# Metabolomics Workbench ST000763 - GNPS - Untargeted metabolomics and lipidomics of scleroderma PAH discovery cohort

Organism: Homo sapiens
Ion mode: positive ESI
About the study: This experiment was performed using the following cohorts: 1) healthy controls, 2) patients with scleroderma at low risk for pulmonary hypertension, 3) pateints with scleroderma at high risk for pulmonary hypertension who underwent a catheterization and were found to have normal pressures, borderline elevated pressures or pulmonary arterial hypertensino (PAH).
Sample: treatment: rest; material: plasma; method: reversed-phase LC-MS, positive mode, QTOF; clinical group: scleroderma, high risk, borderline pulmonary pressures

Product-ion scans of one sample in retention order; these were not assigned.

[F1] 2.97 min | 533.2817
119.0858[20]
120.0887[11]
121.0983[3]
133.0640[3]
263.1279[4]
265.1360[2]
398.2037[3]
399.2034[5]
413.1809[3]
533.2776[100]

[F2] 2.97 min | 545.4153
165.0313[3]
183.0407[12]
229.0021[32]
379.1053[9]
435.1699[100]
545.4152[20]

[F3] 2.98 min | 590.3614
59.0630[89]
119.0853[27]
161.1313[17]
263.1270[11]
397.1985[14]
411.1761[9]
435.1678[27]
531.2720[100]
545.2814[15]
573.3187[44]

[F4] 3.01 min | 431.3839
88.1189[7]
173.1348[12]
175.1449[4]
198.1806[3]
209.1461[5]
209.1741[5]
226.1809[6]
228.1933[11]
244.1914[17]
431.3839[100]

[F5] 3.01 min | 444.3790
59.0623[31]
217.9590[3]
315.1880[7]
324.2296[7]
377.3555[3]
399.2371[5]
409.3719[8]
427.2537[2]
427.3064[10]
444.3805[100]

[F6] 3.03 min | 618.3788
88.0782[1]
88.1131[39]
161.1311[2]
337.2308[2]
338.2356[1]
435.1832[1]
531.2661[3]
545.2699[1]
573.3249[5]
618.3754[100]

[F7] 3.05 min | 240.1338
85.0422[24]
114.0288[4]
127.0866[54]
149.0312[4]
180.9766[6]
195.1261[10]
198.0827[7]
198.1194[6]
223.1178[8]
240.1350[100]

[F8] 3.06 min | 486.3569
88.1131[32]
323.2254[10]
324.2307[3]
325.2122[5]
366.2802[7]
426.2648[5]
426.3452[6]
451.3461[5]
469.3548[5]
486.3554[100]

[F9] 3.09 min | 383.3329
323.2261[100]

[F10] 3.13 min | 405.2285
81.0719[3]
320.2386[4]
322.2142[4]
323.2270[26]
327.2923[5]
345.2156[12]
364.2182[3]
364.2903[7]
387.3306[4]
405.2285[100]

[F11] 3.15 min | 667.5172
309.2094[20]
323.2259[26]
383.2475[4]
607.4972[24]
665.3806[1]
667.5170[100]

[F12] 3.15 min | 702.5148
184.0737[64]
213.1093[25]
383.2091[62]
401.2159[75]
497.3856[62]
511.3972[33]
667.4642[78]
667.4848[93]
667.5441[37]
685.4929[100]

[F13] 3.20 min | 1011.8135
309.2084[3]
635.4980[3]
653.5103[3]
667.5154[87]
727.5427[12]
951.6885[3]
951.7545[2]
951.7888[2]
1011.8115[100]

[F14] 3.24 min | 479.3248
59.0634[26]
88.1132[32]
89.1164[7]
284.2655[1]
309.2128[2]
323.2273[2]
419.2186[2]
443.3406[1]
461.3949[1]
479.3243[100]

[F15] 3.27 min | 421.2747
112.9994[24]
169.0262[91]
254.2470[3]
256.9980[6]
300.9951[3]
321.1404[3]
326.0408[3]
338.1457[3]
403.3603[3]
421.2709[100]

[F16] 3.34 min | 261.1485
98.9775[100]
99.9803[41]
140.0021[24]
141.0086[24]
141.0384[26]
158.9980[17]
159.0316[39]
160.0033[19]
160.0465[49]
201.0641[31]

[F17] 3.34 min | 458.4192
88.1123[87]
338.1949[10]
339.3289[12]
377.3651[5]
395.3915[6]
398.2982[22]
423.2545[6]
441.3171[14]
441.3808[6]
458.4172[100]

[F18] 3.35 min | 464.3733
74.0978[100]
88.1129[6]
207.0378[8]
223.0611[19]
341.0265[4]
381.2202[5]
381.2466[8]
429.0930[3]
447.2074[5]
464.3702[100]

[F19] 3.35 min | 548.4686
119.0859[22]
133.0635[7]
251.2001[12]
263.1269[9]
279.2332[13]
397.2020[10]
419.3089[5]
531.2733[100]
531.4366[30]
548.4646[35]

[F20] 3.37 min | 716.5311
227.1283[11]
391.2780[7]
397.2074[6]
397.2264[17]
415.2314[23]
511.4001[33]
681.4937[38]
699.4898[23]
699.5144[10]
716.5295[100]

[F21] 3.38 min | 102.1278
57.0746[1]
58.0681[4]
59.9022[1]
60.0477[42]
60.0845[27]
61.0674[1]
74.0981[2]
102.1295[100]

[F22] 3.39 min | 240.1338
73.0304[3]
84.0789[4]
85.0408[24]
127.0499[3]
127.0860[46]
180.1068[8]
180.9769[8]
198.1597[4]
223.1216[5]
240.1367[100]

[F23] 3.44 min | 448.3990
88.1147[13]
111.0442[6]
330.2559[12]
365.2227[23]
375.2117[7]
413.3230[30]
413.3358[12]
430.8817[11]
431.3323[28]
448.3958[100]

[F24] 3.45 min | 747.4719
276.0959[13]
382.1401[7]
438.1968[10]
506.1923[33]
562.2545[41]
600.3065[8]
618.3164[100]
674.3813[35]
730.4391[13]
747.4705[56]

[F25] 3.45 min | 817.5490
88.1131[12]
336.1240[2]
413.2650[7]
414.2710[3]
415.2825[3]
755.3029[1]
757.3115[2]
799.5154[1]
799.5453[2]
817.5424[100]

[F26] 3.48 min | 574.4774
277.2159[13]
279.2318[14]
291.2334[2]
373.3112[3]
473.3591[3]
487.3798[4]
521.4341[6]
539.4451[9]
557.4554[70]
574.4690[100]

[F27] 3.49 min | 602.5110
88.1090[29]
212.1385[76]
415.2543[37]
417.2513[28]
542.3283[86]
567.4232[44]
584.4638[44]
585.3632[33]
585.4289[100]
600.5800[45]

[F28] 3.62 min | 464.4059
74.0978[27]
165.0900[9]
181.0251[9]
423.3241[8]
429.3759[10]
447.2859[100]

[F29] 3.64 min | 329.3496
80.9753[4]
98.9850[46]
174.9905[17]
176.9875[16]
250.9974[9]
252.9958[27]
269.1954[9]
284.2965[100]
312.2979[8]
312.3275[4]

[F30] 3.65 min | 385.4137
59.0642[14]
88.1129[100]
102.1296[42]
284.2915[16]
284.3047[8]
298.1752[7]
367.2690[9]
367.3360[8]
368.3626[7]
385.4155[12]

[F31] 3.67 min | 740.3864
88.1136[15]
284.2938[3]
413.2629[9]
414.2661[12]
655.3032[3]
678.3992[1]
680.3637[1]
680.4226[3]
699.2504[19]
740.3861[100]

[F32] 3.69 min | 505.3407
59.0629[11]
59.0743[3]
89.0627[4]
115.0890[4]
159.1128[2]
187.1511[3]
447.3701[9]
459.2745[3]
496.8743[18]
505.3396[100]

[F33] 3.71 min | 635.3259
163.1119[2]
219.1750[5]
223.0482[2]
271.2035[2]
279.1122[2]
361.0966[3]
467.1374[8]
523.1975[17]
579.2632[23]
635.3277[100]

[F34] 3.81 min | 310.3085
84.0822[3]
167.0836[2]
181.0506[2]
183.1866[3]
227.1719[3]
237.1125[3]
251.1289[2]
268.1281[4]
293.1757[18]
310.3108[100]

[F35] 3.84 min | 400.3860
59.0627[9]
88.1133[100]
271.1573[11]
299.1752[8]
300.1671[10]
311.2939[5]
383.2722[11]
383.3157[7]
383.3476[7]
400.3906[22]

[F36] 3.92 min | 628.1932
223.0624[23]
266.9969[19]
281.0495[22]
297.0837[8]
341.0182[18]
355.0701[90]
371.1005[100]
429.0873[17]
445.1154[26]
628.1923[67]

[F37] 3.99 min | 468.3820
88.1116[11]
133.0623[12]
133.0890[21]
177.0910[34]
177.1098[12]
283.1439[7]
283.1725[100]
410.2183[8]
415.3582[12]
451.3596[71]

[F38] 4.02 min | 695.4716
219.1738[38]
414.2934[3]
415.2997[3]
489.1576[6]
579.5500[3]
580.5374[100]
613.4114[3]
635.3764[6]
678.4410[21]
695.4750[38]

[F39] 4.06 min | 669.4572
59.0633[8]
219.1747[100]
279.0941[18]
279.1575[4]
413.2727[9]
596.3705[35]
606.4469[10]
633.4284[9]
652.3569[6]
652.3870[8]

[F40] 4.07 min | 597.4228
317.1806[10]
319.1984[4]
415.2931[1]
516.4810[3]
526.4528[3]
544.4795[9]
562.4899[21]
580.5012[5]
595.5179[2]
597.4211[100]

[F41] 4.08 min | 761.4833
179.1060[4]
219.1742[87]
688.3942[3]
744.4535[11]
761.4832[100]

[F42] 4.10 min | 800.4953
59.0632[4]
149.0231[4]
150.0256[2]
391.2816[5]
391.3016[2]
392.2882[11]
393.2891[7]
414.2679[2]
782.5485[2]
800.4943[100]

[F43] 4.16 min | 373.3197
59.0658[9]
88.1103[10]
102.1291[8]
129.0537[21]
130.0554[10]
133.0681[10]
261.1936[7]
314.1823[26]
356.1148[27]
373.3230[100]

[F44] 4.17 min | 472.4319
102.1275[40]
301.1450[10]
351.2592[29]
352.2599[82]
353.2540[8]
409.4044[9]
412.2802[7]
413.2678[64]
414.2711[100]
472.4276[23]

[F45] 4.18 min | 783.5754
184.0725[7]
185.0734[2]
351.2460[3]
393.2987[73]
413.2675[29]
663.5639[4]
679.4583[3]
724.4835[2]
766.5215[2]
783.5679[100]

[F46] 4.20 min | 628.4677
119.0861[14]
177.0903[74]
238.1535[10]
281.1312[8]
371.0920[7]
445.1111[9]
477.3518[6]
569.3568[50]
583.4028[16]
611.4254[100]

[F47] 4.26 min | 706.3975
88.1127[24]
184.0760[1]
413.2749[1]
621.4139[4]
621.4373[2]
646.3361[2]
689.3978[1]
689.5085[1]
704.1661[1]
706.3988[100]

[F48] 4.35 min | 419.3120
71.0871[13]
85.0997[8]
127.1484[11]
149.0237[61]
270.3165[39]
275.1722[17]
293.1694[11]
336.1710[8]
402.3332[8]
419.3151[100]

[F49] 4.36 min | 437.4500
88.1122[22]
149.0227[62]
150.0263[28]
167.0334[12]
168.0370[6]
262.1532[6]
280.1625[9]
391.2874[9]
392.2890[100]
437.4465[18]

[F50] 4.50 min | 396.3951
59.0625[100]
88.1138[5]
102.1280[5]
155.1109[4]
270.3134[4]
313.1443[4]
338.3382[20]
351.3408[9]
379.2787[6]
379.3055[5]

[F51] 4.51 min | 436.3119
71.0876[4]
113.1336[4]
149.0227[100]
167.0326[16]
261.1497[6]
279.1595[15]
376.2924[3]
391.2837[100]
419.1649[61]
419.3131[13]

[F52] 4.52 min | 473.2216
147.0201[13]
147.1165[4]
165.0306[5]
210.9916[4]
229.0016[5]
305.0333[6]
361.0961[13]
417.1584[100]
473.2212[45]

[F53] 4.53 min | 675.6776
102.1237[6]
184.0717[100]
185.0761[43]
186.0781[20]
284.2005[4]
338.3444[31]
615.4148[7]
615.4328[4]
616.1782[86]
657.5660[10]

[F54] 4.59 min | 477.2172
215.1419[11]
223.0516[18]
243.1741[5]
271.2064[17]
279.1138[27]
305.0325[16]
335.1772[55]
361.0961[36]
417.1586[100]
477.2151[7]

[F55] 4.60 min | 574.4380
102.1279[29]
355.2838[4]
413.2745[10]
427.3077[7]
521.4199[9]
539.4195[9]
557.3221[8]
557.3447[28]
557.4478[14]
574.4344[100]

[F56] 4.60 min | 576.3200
88.1129[4]
279.2212[4]
315.0562[8]
463.0517[24]
479.0808[100]
520.1022[74]
535.1272[4]
541.4623[6]
559.4638[32]
576.3236[14]

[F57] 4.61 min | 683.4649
336.1828[2]
454.1259[2]
509.1837[2]
510.1875[10]
511.1902[13]
566.2507[6]
567.2510[14]
621.3141[4]
622.3125[19]
623.3153[100]

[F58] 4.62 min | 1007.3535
386.4034[9]
387.2626[35]
387.4029[9]
621.2851[33]
621.3206[44]
622.3110[100]
643.3019[17]
645.2981[34]
708.4022[71]
990.6910[42]

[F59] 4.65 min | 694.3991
74.0981[11]
579.5355[11]
621.3069[6]
694.3979[100]

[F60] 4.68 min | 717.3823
97.0767[29]
184.0742[16]
536.5162[1]
717.3795[100]

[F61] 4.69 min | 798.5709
177.1387[1]
178.1224[3]
178.1416[3]
184.0742[28]
391.2843[8]
556.5089[1]
770.5212[3]
780.5426[58]
798.5649[100]

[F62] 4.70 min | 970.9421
350.3425[44]
509.1920[10]
565.2444[10]
621.3094[100]
622.3105[12]
638.3351[22]
660.8918[14]
683.2234[13]
683.2468[5]
684.2307[4]

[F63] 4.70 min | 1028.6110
391.2847[2]
509.1870[6]
565.2478[8]
621.3105[100]
638.3362[35]
1028.6105[12]

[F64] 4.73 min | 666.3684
335.1772[3]
433.1546[3]
453.1234[3]
509.1858[13]
565.2490[10]
621.3109[100]
666.3684[77]

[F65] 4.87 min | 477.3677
59.0629[36]
271.2074[4]
279.1113[4]
305.0406[3]
335.1790[6]
361.0998[6]
417.1636[12]
445.3579[4]
459.4167[5]
477.3728[100]

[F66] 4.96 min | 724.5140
88.1142[3]
102.1271[13]
103.1304[6]
625.4136[4]
667.2073[3]
683.2310[54]
707.3935[5]
707.4269[4]
707.5074[4]
724.5220[100]

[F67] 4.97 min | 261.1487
98.9779[100]
99.9803[22]
139.9970[26]
141.0020[26]
159.0315[22]
159.0431[18]
160.0363[32]
177.0642[21]
201.1004[18]
219.0943[37]

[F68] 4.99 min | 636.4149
88.1144[7]
253.1945[3]
257.1830[6]
281.1235[6]
507.1534[7]
533.2116[4]
563.2287[10]
563.2515[7]
619.2979[100]
636.4117[17]

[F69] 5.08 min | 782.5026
184.0719[5]
514.4597[7]
638.4500[18]
697.5239[65]
720.5154[1]
782.5099[100]

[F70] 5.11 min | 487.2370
88.1130[3]
97.0751[4]
147.0204[11]
147.1218[4]
229.0048[5]
305.0358[9]
361.0996[8]
387.1462[3]
417.1572[100]
487.2428[58]

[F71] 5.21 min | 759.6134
184.0729[25]
701.5580[100]
759.6053[20]

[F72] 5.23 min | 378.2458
100.1120[12]
151.1059[29]
177.1684[23]
237.0009[9]
257.9629[42]
279.0925[100]
369.2434[45]

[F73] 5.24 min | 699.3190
120.0899[18]
184.0717[52]
639.1766[83]
682.3861[100]
697.5197[29]

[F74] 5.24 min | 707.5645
494.4853[3]
500.4861[2]
518.4861[1]
518.5057[1]
524.5020[16]
648.4916[34]
707.5654[100]

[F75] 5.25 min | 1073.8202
540.4708[4]
664.4700[14]
665.4850[2]
723.5398[100]
724.5463[9]
1073.8131[63]

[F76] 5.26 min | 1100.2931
664.4621[16]
665.4630[11]
723.5422[55]
724.5305[17]
724.5464[2]
724.5596[5]
725.5250[3]
822.5226[2]
1059.8745[3]
1100.2954[100]

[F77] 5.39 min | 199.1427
98.9633[14]
116.0672[8]
116.9497[8]
139.0794[17]
157.0929[28]
157.1357[10]
157.9782[39]
158.0075[10]
181.1363[6]
199.1438[100]

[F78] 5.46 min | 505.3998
59.0632[46]
115.0857[2]
149.0215[2]
371.3139[3]
422.2102[3]
422.2334[1]
470.3803[4]
473.3846[3]
505.4066[100]

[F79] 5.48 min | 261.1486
54.9921[20]
88.1137[29]
98.9771[100]
99.9816[43]
140.0013[21]
140.0173[14]
158.9950[13]
159.0290[55]
159.9979[22]
201.0655[12]

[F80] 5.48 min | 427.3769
57.0712[12]
59.0622[6]
88.1131[12]
101.1131[17]
139.1135[19]
157.1174[9]
167.1097[10]
185.1162[100]
297.2401[13]
397.2511[19]

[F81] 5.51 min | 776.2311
281.0501[14]
341.0192[13]
355.0707[31]
371.1012[37]
429.0901[16]
445.1233[15]
503.1062[16]
593.4568[35]
717.4440[45]
776.2320[100]

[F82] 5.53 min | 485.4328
59.0630[32]
88.1138[2]
89.1166[2]
102.1247[2]
233.0521[1]
402.2100[2]
450.4313[2]
450.4445[2]
467.4475[1]
485.4313[100]

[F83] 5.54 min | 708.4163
88.1131[11]
184.0744[2]
691.4935[1]
706.1243[1]
708.4142[100]

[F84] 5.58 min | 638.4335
88.1132[28]
223.0504[1]
279.1151[2]
335.1711[1]
453.1243[1]
509.1834[5]
565.2430[4]
621.3071[26]
636.4034[1]
638.4316[100]

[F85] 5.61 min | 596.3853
327.0725[6]
331.1264[2]
383.1400[16]
439.2024[48]
495.2580[29]
519.3004[2]
551.3286[73]
579.5097[2]
596.3853[100]

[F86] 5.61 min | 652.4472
100.1144[1]
101.1064[2]
102.1283[31]
339.2842[1]
551.3180[2]
551.3352[6]
617.5059[5]
635.3654[24]
635.3989[2]
652.4448[100]

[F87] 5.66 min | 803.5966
203.1422[2]
219.1742[100]
220.1779[81]
221.1808[22]
413.2656[3]
620.4684[6]
730.4702[5]
744.4634[5]
786.5313[34]

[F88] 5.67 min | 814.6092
184.0732[13]
631.4712[4]
755.4630[4]
756.5529[100]
814.5983[20]

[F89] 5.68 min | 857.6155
74.0987[8]
184.0736[20]
476.3229[4]
579.5208[7]
580.5351[10]
756.5515[100]
757.5372[7]
757.5580[6]
798.5170[4]
813.5068[8]

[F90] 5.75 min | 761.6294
184.0727[25]
703.5735[100]
761.6241[16]

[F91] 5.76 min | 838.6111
184.0726[11]
780.5524[100]
838.6055[19]

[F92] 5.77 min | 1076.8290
542.4933[6]
666.4821[16]
725.5533[100]
726.5623[9]
1076.8384[53]

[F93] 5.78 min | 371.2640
118.9194[4]
129.0543[3]
136.9321[2]
162.9468[17]
184.0716[4]
222.0192[5]
239.1426[3]
264.2677[12]
362.2602[33]
371.2648[100]

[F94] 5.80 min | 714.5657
184.0728[36]
542.4904[21]
573.4861[14]
666.4812[35]
667.4872[3]
703.5738[100]
704.5763[10]

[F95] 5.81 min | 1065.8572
184.0727[13]
542.4915[3]
666.4781[11]
703.5681[100]
704.5819[10]
725.5540[60]
726.5582[5]
1065.8428[30]

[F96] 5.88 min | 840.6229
184.0735[11]
782.5692[100]
840.6204[22]

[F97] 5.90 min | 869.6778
184.0736[10]
782.5692[100]

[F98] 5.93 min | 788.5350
184.0729[59]
185.0778[4]
599.5065[7]
603.5332[100]
605.5052[5]
647.5023[65]
728.5180[5]
729.4865[10]
729.5934[8]
730.5933[86]

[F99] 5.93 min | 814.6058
184.0728[32]
341.3046[4]
342.3100[3]
586.5320[3]
627.5333[14]
628.5385[9]
629.5353[50]
631.4963[3]
673.5239[14]
756.5530[100]

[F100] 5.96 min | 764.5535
184.0729[20]
337.2737[8]
579.5349[4]
623.5025[100]
